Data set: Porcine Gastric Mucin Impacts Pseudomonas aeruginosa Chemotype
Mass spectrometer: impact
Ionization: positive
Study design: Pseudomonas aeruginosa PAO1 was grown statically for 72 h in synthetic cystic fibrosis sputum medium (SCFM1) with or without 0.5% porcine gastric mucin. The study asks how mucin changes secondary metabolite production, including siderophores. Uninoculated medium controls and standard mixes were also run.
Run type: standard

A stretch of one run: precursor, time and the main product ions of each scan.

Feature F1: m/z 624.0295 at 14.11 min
393.9694 2
413.9743 1
415.9721 1
455.9857 2
475.9904 2
477.9872 4
540.0055 11
541.0085 1
558.0145 4
622.0284 100
624.0322 2

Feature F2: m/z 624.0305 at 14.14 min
331.9516 1
393.9690 2
413.9762 1
415.9713 2
455.9852 2
475.9921 2
477.9872 4
540.0059 11
541.0063 1
558.0160 3
622.0286 100
624.0315 2

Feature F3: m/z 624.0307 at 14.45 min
331.9534 1
393.9682 2
413.9767 2
415.9727 1
455.9869 2
475.9938 2
477.9872 4
540.0052 11
541.0068 2
558.0161 3
622.0288 100
624.0345 2

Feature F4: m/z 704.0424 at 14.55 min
88.0754 5
142.0111 7
201.1687 6
248.8951 5
327.9956 6
335.1705 7
339.2057 6
368.7879 4
431.1493 4
448.2439 6
491.9963 5
517.7408 4
521.0025 4
571.6177 4
573.6102 4
602.0091 11
620.3453 7
644.0072 100
646.0132 11

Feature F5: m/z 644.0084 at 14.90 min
155.9864 5
221.8872 5
256.1345 5
273.8708 4
308.1431 5
334.1595 5
349.7913 5
389.9484 5
416.8414 5
441.1862 4
458.1970 4
484.7673 5
530.7303 4
553.1277 5
567.0683 5
581.9160 5
602.0135 16
631.4152 5
644.0093 100

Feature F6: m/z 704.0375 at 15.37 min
131.9803 5
334.1608 9
339.1973 6
399.2578 4
450.7570 5
503.9434 6
520.8153 5
561.9861 4
622.0325 9
636.9498 4
644.0068 100
645.0071 14
648.5197 6
682.0015 5

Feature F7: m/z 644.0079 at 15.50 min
152.9366 5
292.1223 11
311.1706 13
329.1928 7
335.9605 4
360.2377 4
373.8603 4
398.2361 5
416.9353 5
449.8386 4
508.7970 5
548.2079 4
603.0353 4
644.0104 100

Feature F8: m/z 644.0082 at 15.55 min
129.9626 5
163.0643 5
295.1897 14
304.8665 6
320.1897 7
339.1481 6
381.1671 6
425.8994 5
455.9827 5
487.3010 8
546.8222 6
602.0299 14
644.0108 100

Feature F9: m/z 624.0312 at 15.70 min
331.9527 1
393.9708 2
413.9744 2
415.9714 1
455.9857 2
475.9934 2
477.9883 5
540.0051 11
541.0065 1
558.0152 3
622.0287 100
624.0323 2

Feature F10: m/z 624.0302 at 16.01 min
331.9521 1
393.9695 2
413.9759 1
415.9702 1
455.9866 2
475.9915 2
477.9879 4
540.0044 11
541.0055 1
558.0143 3
622.0278 100
624.0311 2
